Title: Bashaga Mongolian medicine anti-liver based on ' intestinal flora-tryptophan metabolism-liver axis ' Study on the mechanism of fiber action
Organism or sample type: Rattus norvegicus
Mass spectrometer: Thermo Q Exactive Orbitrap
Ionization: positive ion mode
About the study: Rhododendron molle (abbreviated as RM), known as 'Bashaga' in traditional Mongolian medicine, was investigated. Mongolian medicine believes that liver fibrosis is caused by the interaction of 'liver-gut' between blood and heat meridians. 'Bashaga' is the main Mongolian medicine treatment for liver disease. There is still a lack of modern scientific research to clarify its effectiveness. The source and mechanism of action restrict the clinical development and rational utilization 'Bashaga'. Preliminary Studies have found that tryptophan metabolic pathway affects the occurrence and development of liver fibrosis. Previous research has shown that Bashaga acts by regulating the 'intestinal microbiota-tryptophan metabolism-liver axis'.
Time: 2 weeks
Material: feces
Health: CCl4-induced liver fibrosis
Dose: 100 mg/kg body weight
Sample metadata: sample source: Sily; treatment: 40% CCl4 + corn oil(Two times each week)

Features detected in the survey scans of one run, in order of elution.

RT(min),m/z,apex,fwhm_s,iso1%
1.19,160.045,2.9e5,10,-
1.19,162.007,2.4e5,8,-
1.19,114.040,2.0e5,13,-
1.19,249.937,1.9e5,8,-
1.19,238.155,1.9e5,36,-
1.22,114.988,1.9e6,10,-
1.22,151.009,1.3e6,10,-
1.22,110.005,1.0e6,8,-
1.22,149.953,5.7e5,8,-
1.22,133.017,5.4e5,8,-
1.22,253.943,4.5e5,13,-
1.22,146.996,4.3e5,10,-
1.22,124.025,3.3e5,13,-
1.22,222.939,3.0e5,15,-
1.22,272.942,3.0e5,15,-
1.22,145.035,2.8e5,13,-
1.22,156.051,2.6e5,10,-
1.22,128.058,2.5e5,8,-
1.22,245.955,2.5e5,10,-
1.26,126.103,9.8e5,8,-
1.26,129.102,8.5e5,9,-
1.26,133.097,7.3e5,9,-
1.26,249.926,5.3e5,13,-
1.26,228.614,3.5e5,8,-
1.26,304.852,3.2e5,13,-
1.26,271.916,3.1e5,15,-
1.26,109.076,2.9e5,9,-
1.26,362.881,2.6e5,8,-
1.26,151.027,2.2e5,10,-
1.26,133.134,2.0e5,8,-
1.26,216.134,2.0e5,11,-
1.26,335.911,2.0e5,11,-
1.26,130.123,1.9e5,9,-
1.29,129.139,1.7e6,11,-
1.29,215.088,1.6e6,6,-
1.29,317.115,5.9e5,6,-
1.29,215.150,5.2e5,9,-
1.29,161.128,5.2e5,9,-
1.29,247.037,4.6e5,11,-
1.29,112.112,3.6e5,17,-
1.29,301.141,3.5e5,11,-
1.29,147.149,3.0e5,9,-
1.29,351.176,2.7e5,15,-
1.29,275.208,2.7e5,13,-
1.29,200.151,2.6e5,9,-
1.33,239.150,1.2e6,15,15
1.33,170.093,5.8e5,15,-
1.36,188.176,1.9e6,19,12
1.36,182.093,1.5e6,13,-
1.36,156.077,1.1e6,15,-
1.36,241.166,1.1e6,13,-
1.36,110.072,2.3e5,11,-
1.40,175.119,1.7e6,15,-
1.40,309.165,9.3e5,17,-
1.40,191.139,3.8e5,17,-
1.40,288.119,3.2e5,15,-
1.40,203.139,2.7e5,13,-
1.40,255.181,2.7e5,11,-
1.40,167.118,2.6e5,13,-
1.40,218.150,2.5e5,17,-
1.40,282.883,2.2e5,15,-
1.40,304.150,2.0e5,22,-
1.44,262.049,2.1e6,11,-
1.44,187.144,2.1e6,13,9
1.44,392.166,1.6e6,11,18
1.44,269.161,1.3e6,11,-
1.44,106.050,8.4e5,11,-
1.44,124.043,6.2e5,13,-
1.44,293.170,4.9e5,17,-
1.44,280.129,3.9e5,9,-
1.44,126.022,3.9e5,9,-
1.44,272.197,3.7e5,13,-
1.44,319.150,3.1e5,13,-
1.44,327.122,2.9e5,9,-
1.44,323.102,2.8e5,9,-
1.44,342.140,2.3e5,13,-
1.44,106.087,2.3e5,9,-
1.44,168.150,2.0e5,11,-
1.44,274.140,1.9e5,13,-
1.47,291.155,2.1e6,11,13
1.47,134.045,1.5e6,9,-
1.47,147.076,1.0e6,11,-
1.47,105.111,8.8e5,9,-
1.47,305.124,8.3e5,11,19
1.47,210.043,6.4e5,9,-
1.47,357.132,6.1e5,9,-
1.47,302.135,5.6e5,13,-
1.47,261.144,5.4e5,11,-
1.47,136.097,4.6e5,13,-
1.47,269.124,4.5e5,11,-
1.47,166.108,3.7e5,11,-
1.47,315.155,3.3e5,15,-
1.47,219.134,3.2e5,19,-
1.47,296.134,3.1e5,13,-
1.47,210.087,3.0e5,11,-
1.47,240.098,2.9e5,11,-
1.47,134.118,2.9e5,9,-
1.47,286.176,2.9e5,13,-
1.47,280.166,2.8e5,11,-
1.47,116.035,2.8e5,11,-
1.47,232.108,2.7e5,11,-
1.47,276.155,2.6e5,35,-
1.47,141.964,2.5e5,19,-
1.47,272.124,2.4e5,13,-
1.47,246.156,2.2e5,11,-
1.47,359.156,2.0e5,9,-
1.47,418.157,1.9e5,15,-
1.51,270.967,2.7e6,6,-
1.51,149.940,2.0e6,9,-
1.51,249.127,2.0e6,9,-
1.51,206.102,1.8e6,17,-
1.51,134.060,1.5e6,9,-
1.51,289.151,1.5e6,9,-
1.51,333.166,1.1e6,9,-
1.51,303.155,1.0e6,11,-
1.51,234.990,9.6e5,13,-
1.51,189.135,9.1e5,11,-
1.51,247.985,8.9e5,8,-
1.51,200.176,8.6e5,8,-
1.51,133.927,8.3e5,9,-
1.51,224.113,8.2e5,11,-
1.51,249.046,8.0e5,9,-
1.51,382.043,7.7e5,6,-
1.51,239.139,7.7e5,9,-
1.51,192.123,7.6e5,15,-
1.51,272.963,7.6e5,6,-
1.51,134.081,7.6e5,19,-
1.51,172.956,7.3e5,9,-
1.51,261.181,7.1e5,9,-
1.51,198.097,7.0e5,8,-
1.51,180.087,6.5e5,15,-
1.51,204.098,6.5e5,13,-
1.51,381.079,6.2e5,13,-
1.51,205.118,6.2e5,13,-
1.51,151.938,6.2e5,9,-
1.51,196.108,6.0e5,11,-
1.51,260.197,5.7e5,13,-
1.51,258.109,5.6e5,15,-
1.51,308.134,5.5e5,19,-
1.51,383.123,5.2e5,15,-
1.51,236.113,5.2e5,17,-
1.51,151.087,5.1e5,9,-
1.51,220.974,5.1e5,11,-
1.51,253.000,5.0e5,11,-
1.51,233.982,5.0e5,11,-
1.51,279.000,4.6e5,11,-
1.51,210.124,4.4e5,15,-
1.51,222.134,4.0e5,11,-
1.51,344.145,3.9e5,9,-
1.51,185.140,3.9e5,8,-
1.51,131.034,3.9e5,8,-
1.51,145.050,3.9e5,24,-
1.51,247.165,3.8e5,11,-
1.51,230.186,3.7e5,9,-
1.51,132.066,3.7e5,19,-
1.51,196.064,3.4e5,11,-
1.51,252.134,3.2e5,9,-
1.51,259.165,3.0e5,15,-
1.51,193.930,3.0e5,19,-
1.51,363.176,2.9e5,8,-
1.51,262.140,2.7e5,9,-
1.51,150.113,2.6e5,11,-
1.51,194.139,2.6e5,13,-
1.51,215.972,2.3e5,8,-
1.51,239.114,2.3e5,9,-
1.51,263.087,2.2e5,11,-
1.51,234.108,2.2e5,17,-
1.51,253.118,2.1e5,8,-
1.51,229.155,2.0e5,15,-
1.54,164.092,2.1e6,13,-
1.54,113.071,1.2e6,11,-
1.54,275.160,8.8e5,15,-
1.54,157.061,6.1e5,15,-
1.54,262.985,4.0e5,11,-
1.54,224.600,3.2e5,13,-
1.54,230.102,2.5e5,15,-
1.54,188.067,2.5e5,13,-
1.58,176.092,2.1e6,13,-
1.58,246.181,1.5e6,15,-
1.58,115.087,1.2e6,17,-
1.58,208.118,1.2e6,17,-
1.58,206.139,8.4e5,13,-
1.58,132.113,7.6e5,9,-
1.58,330.118,7.3e5,9,-
1.58,166.053,7.1e5,9,-
1.58,245.077,5.9e5,9,-
1.58,146.081,5.9e5,19,-
1.58,316.103,4.3e5,15,-
1.58,114.055,3.2e5,17,-
1.58,421.019,3.1e5,9,-
1.58,292.114,2.9e5,11,-
1.58,198.969,2.9e5,15,-
1.58,238.128,2.8e5,15,-
1.58,298.096,2.5e5,13,-
1.58,236.149,2.4e5,19,-
1.58,256.165,2.4e5,9,-
1.58,145.097,2.3e5,15,-
1.58,276.192,2.1e5,13,-
1.61,144.048,2.4e6,6,-
1.61,265.001,2.1e6,13,-
1.61,186.969,2.1e6,13,-
1.61,155.975,1.7e6,63,-
1.61,291.137,1.5e6,9,-
1.61,176.128,1.5e6,9,-
1.61,222.990,1.3e6,9,-
1.61,240.956,1.2e6,9,-
1.61,173.042,1.2e6,13,-
1.61,132.958,1.1e6,19,-
1.61,178.020,1.1e6,9,-
1.61,204.979,1.1e6,13,-
1.61,263.993,1.0e6,11,-
1.61,355.032,1.0e6,9,-
1.61,175.108,1.0e6,17,-
1.61,174.022,9.1e5,9,-
1.61,248.990,8.9e5,13,-
1.61,144.959,7.1e5,15,-
1.61,218.102,6.8e5,24,-
1.61,133.060,6.4e5,15,-
1.61,243.145,6.3e5,17,-
1.61,219.035,5.6e5,11,-
1.61,246.006,5.1e5,11,-
1.61,189.087,5.0e5,17,-
1.61,244.166,4.8e5,22,-
1.61,254.981,4.2e5,11,-
1.61,203.972,3.9e5,19,-
1.61,167.974,3.8e5,17,-
1.61,325.021,3.6e5,9,-
1.61,314.134,3.4e5,17,-
1.61,160.953,3.3e5,13,-
1.61,307.113,3.2e5,15,-
1.61,177.087,3.2e5,13,-
1.61,127.039,3.0e5,28,-
1.61,277.139,2.9e5,19,-
1.61,170.034,2.9e5,9,-
1.61,220.082,2.8e5,28,-
1.61,294.975,2.8e5,9,-
1.61,233.161,2.7e5,9,-
1.61,141.953,2.7e5,19,-
1.61,358.161,2.5e5,17,-
1.61,190.964,2.5e5,13,-
1.61,275.993,2.4e5,15,-
1.61,282.119,2.4e5,17,-
1.61,216.979,2.2e5,13,-
1.61,172.974,2.1e5,13,-
1.65,178.107,2.4e6,15,-
1.65,164.985,1.7e6,6,-
1.65,104.071,1.0e6,13,-
1.65,232.974,9.6e5,13,-
1.65,206.995,9.1e5,6,-
1.65,216.123,7.6e5,11,-
1.65,297.144,6.6e5,9,-
1.65,174.076,5.8e5,17,-
1.65,234.134,4.6e5,22,-
1.65,402.162,4.6e5,21,-
1.65,135.945,4.0e5,26,-
1.65,115.039,3.9e5,22,-
1.65,133.050,3.7e5,13,-
1.65,235.092,3.5e5,13,-
1.65,267.975,3.5e5,9,-
1.65,262.103,3.5e5,13,-
1.65,118.123,3.3e5,26,-
1.65,248.124,3.1e5,13,-
1.65,249.977,3.1e5,9,-
1.65,192.087,2.9e5,26,-
1.65,201.098,2.9e5,13,-
1.65,168.087,2.9e5,9,-
1.65,191.066,2.9e5,13,-
1.65,158.081,2.8e5,24,-
1.65,184.953,2.8e5,11,-
1.65,338.182,2.7e5,9,-
1.65,201.160,2.6e5,26,-
1.65,263.160,2.5e5,24,-
1.65,325.160,2.4e5,11,-
1.65,258.097,2.3e5,15,-
1.65,150.076,2.2e5,19,-
1.65,161.092,2.2e5,19,-
1.65,249.988,2.0e5,9,-
1.69,175.071,2.3e6,9,-
1.69,365.105,6.8e5,15,-
1.69,274.092,6.2e5,9,-
1.69,132.077,4.9e5,9,-
1.69,310.113,4.8e5,9,-
1.69,292.103,3.8e5,15,-
1.69,397.043,3.2e5,15,-
1.69,277.001,3.2e5,13,-
1.69,337.022,2.5e5,13,-
1.69,185.985,2.1e5,11,-
1.72,186.076,2.3e6,13,-
1.72,143.959,1.5e6,26,-
1.72,244.079,1.5e6,9,-
1.72,443.048,1.2e6,11,-
1.72,194.102,1.2e6,11,-
1.72,222.097,1.2e6,15,-
1.72,322.022,1.0e6,11,-
1.72,144.066,1.0e6,13,-
1.72,215.995,8.5e5,9,-
1.72,317.091,8.4e5,6,-
1.72,126.055,6.8e5,13,-
1.72,276.016,6.4e5,15,-
1.72,182.056,5.5e5,6,-
1.72,162.076,4.9e5,30,-
1.72,360.150,3.8e5,13,-
1.72,374.156,3.8e5,13,-
1.72,279.016,3.8e5,11,-
1.72,325.113,3.4e5,11,-
1.72,248.113,3.4e5,19,-
1.72,125.071,2.6e5,17,-
1.76,276.119,2.5e6,11,-
1.76,337.106,1.2e6,9,-
1.76,259.140,1.2e6,11,-
1.76,168.066,1.1e6,13,-
1.76,227.114,1.1e6,11,-
1.76,188.092,9.8e5,15,-
1.76,205.082,9.3e5,11,-
1.76,303.119,8.6e5,13,-
1.76,148.125,7.8e5,13,-
1.76,172.072,7.6e5,9,-
1.76,216.098,6.8e5,11,-
1.76,219.170,6.4e5,11,-
1.76,241.129,6.3e5,9,-
1.76,247.165,6.0e5,9,-
1.76,229.130,5.9e5,11,-
1.76,253.129,5.6e5,9,-
1.76,241.118,5.6e5,13,-
1.76,303.166,5.4e5,11,-
1.76,239.081,5.2e5,9,-
1.76,185.092,4.9e5,19,-
1.76,266.123,4.8e5,17,-
1.76,234.097,4.6e5,24,-
1.76,287.244,4.4e5,15,-
1.76,218.113,4.3e5,19,-
1.76,186.113,4.2e5,22,-
1.76,231.098,4.1e5,11,-
1.76,254.113,3.9e5,28,-
1.76,288.144,3.8e5,15,-
1.76,278.124,3.7e5,9,-
1.76,381.150,3.7e5,6,-
1.76,366.187,3.7e5,11,-
1.76,292.139,3.6e5,17,-
1.76,191.103,3.6e5,15,-
1.76,299.135,3.6e5,17,-
1.76,232.093,3.5e5,15,-
1.76,329.145,3.4e5,13,-
1.76,215.126,3.3e5,9,-
1.76,243.134,3.2e5,15,-
1.76,317.145,3.1e5,11,-
1.76,252.108,3.1e5,26,-
1.76,293.134,3.0e5,28,-
1.76,240.134,2.9e5,9,-
1.76,199.071,2.7e5,15,-
1.76,291.119,2.6e5,13,-
1.76,261.108,2.6e5,24,-
1.76,268.129,2.6e5,17,-
1.76,217.082,2.5e5,13,-
1.76,257.149,2.5e5,15,-
1.76,259.129,2.5e5,28,-
1.76,163.060,2.3e5,24,-
1.76,300.155,2.3e5,13,-
1.76,334.161,2.2e5,6,-
1.76,182.045,2.2e5,15,-
1.76,264.108,2.1e5,32,-
1.76,246.097,2.1e5,15,-
1.79,176.092,2.5e6,11,-
1.79,140.071,2.5e6,9,-
1.79,190.107,2.3e6,11,-
1.79,246.108,2.3e6,9,-
1.79,202.082,1.7e6,9,-
1.79,114.067,1.7e6,13,-
1.79,307.150,1.5e6,11,-
1.79,203.150,1.2e6,9,-
1.79,208.154,1.1e6,11,-
1.79,219.098,1.0e6,11,-
1.79,171.076,9.6e5,11,-
1.79,320.145,9.5e5,11,-
1.79,301.151,9.5e5,13,-
1.79,295.011,9.1e5,25,-
1.79,123.056,8.6e5,11,-
1.79,198.087,8.1e5,9,-
1.79,310.149,7.8e5,9,-
1.79,184.061,7.6e5,15,-
1.79,266.160,7.6e5,15,-
1.79,170.081,7.2e5,9,-
1.79,204.123,7.1e5,15,-
1.79,142.086,7.1e5,11,-
1.79,173.092,6.6e5,13,-
1.79,230.113,6.5e5,13,-
1.79,201.087,6.2e5,11,-
1.79,250.129,6.1e5,26,-
1.79,249.108,6.1e5,11,-
1.79,280.139,5.8e5,11,-
1.79,187.108,5.7e5,11,-
1.79,128.071,5.4e5,11,-
1.79,203.103,5.2e5,19,-
1.79,232.118,4.8e5,13,-
1.79,220.118,4.8e5,28,-
1.79,217.118,4.7e5,11,-
1.79,172.097,4.7e5,11,-
1.79,101.060,4.6e5,9,-
1.79,129.102,4.6e5,17,-
1.79,274.103,4.4e5,11,-
